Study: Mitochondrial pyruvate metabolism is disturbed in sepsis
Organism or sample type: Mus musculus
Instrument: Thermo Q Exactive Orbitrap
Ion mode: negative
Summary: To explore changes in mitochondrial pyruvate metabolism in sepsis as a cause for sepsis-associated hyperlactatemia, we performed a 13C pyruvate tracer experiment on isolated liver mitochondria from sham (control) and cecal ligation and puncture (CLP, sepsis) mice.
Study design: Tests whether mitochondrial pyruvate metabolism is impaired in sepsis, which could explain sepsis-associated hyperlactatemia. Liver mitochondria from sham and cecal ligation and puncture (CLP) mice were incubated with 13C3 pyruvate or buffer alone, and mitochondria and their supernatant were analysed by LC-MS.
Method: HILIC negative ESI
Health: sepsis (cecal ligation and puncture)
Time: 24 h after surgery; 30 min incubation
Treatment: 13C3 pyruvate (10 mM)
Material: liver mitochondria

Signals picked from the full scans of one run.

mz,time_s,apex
245.113,679,2.8e6
98.025,682,5.1e5
300.126,683,6.2e5
204.087,684,1.4e7
205.090,686,1.2e6
88.004,687,6.1e5
127.001,688,1.8e6
142.020,688,1.1e6
142.051,689,1.7e6
168.066,689,9.3e5
232.978,689,5.4e5
155.002,689,8.5e6
362.048,689,1.6e6
114.934,689,1.3e6
152.072,689,4.9e5
133.050,690,2.8e6
347.037,690,1.1e6
147.030,691,5.0e5
188.092,691,2.2e6
87.045,692,1.4e7
302.232,692,1.2e6
155.035,692,5.8e5
223.019,694,1.1e6
158.046,695,1.0e6
229.155,696,1.1e7
213.038,696,6.3e5
99.009,697,2.6e6
130.944,702,1.3e7
117.056,702,6.6e6
184.061,702,3.8e6
116.921,702,3.7e6
166.087,702,2.8e6
155.002,703,8.1e6
172.958,703,3.6e6
117.929,703,2.9e6
170.082,703,2.8e6
203.056,703,2.8e6
132.923,703,2.8e6
114.056,703,1.4e6
156.066,703,1.4e6
160.061,703,1.2e6
114.020,703,7.4e5
103.040,705,1.5e7
100.934,705,8.6e6
122.072,708,6.7e5
259.129,709,5.0e6
352.156,709,5.1e6
390.230,709,8.2e5
141.019,709,6.5e5
147.030,709,5.0e5
126.056,709,5.0e5
211.022,711,6.0e5
185.045,715,9.0e5
214.032,715,6.6e5
300.105,717,8.2e5
116.035,717,9.6e5
147.030,717,5.3e5
129.056,719,5.8e6
200.165,719,2.0e6
111.045,720,5.1e5
87.009,721,1.5e7
89.015,721,8.6e5
233.102,722,5.3e5
129.056,723,6.9e6
115.040,723,5.2e6
105.038,723,1.4e6
153.056,723,8.6e5
123.045,723,6.5e5
103.031,723,1.8e6
353.160,724,6.6e5
261.127,725,2.4e6
195.060,726,9.9e5
87.044,730,5.2e5
147.030,731,5.1e5
87.009,732,1.3e7
189.076,732,1.7e6
130.944,732,1.3e7
218.139,732,7.1e6
171.066,732,2.4e6
99.045,732,1.2e6
203.075,735,1.8e6
212.074,736,1.1e7
183.027,736,3.4e6
220.082,736,1.1e6
225.037,736,5.9e5
101.026,736,5.9e5
187.061,737,3.0e6
234.097,737,2.2e6
280.157,737,5.8e5
130.944,738,1.2e7
100.933,738,8.5e6
102.028,740,2.9e6
300.191,740,5.5e5
130.944,742,1.2e7
268.094,743,4.8e5
347.057,744,3.9e6
428.058,745,1.4e6
347.051,746,6.2e5
147.030,746,5.3e5
693.118,746,2.3e6
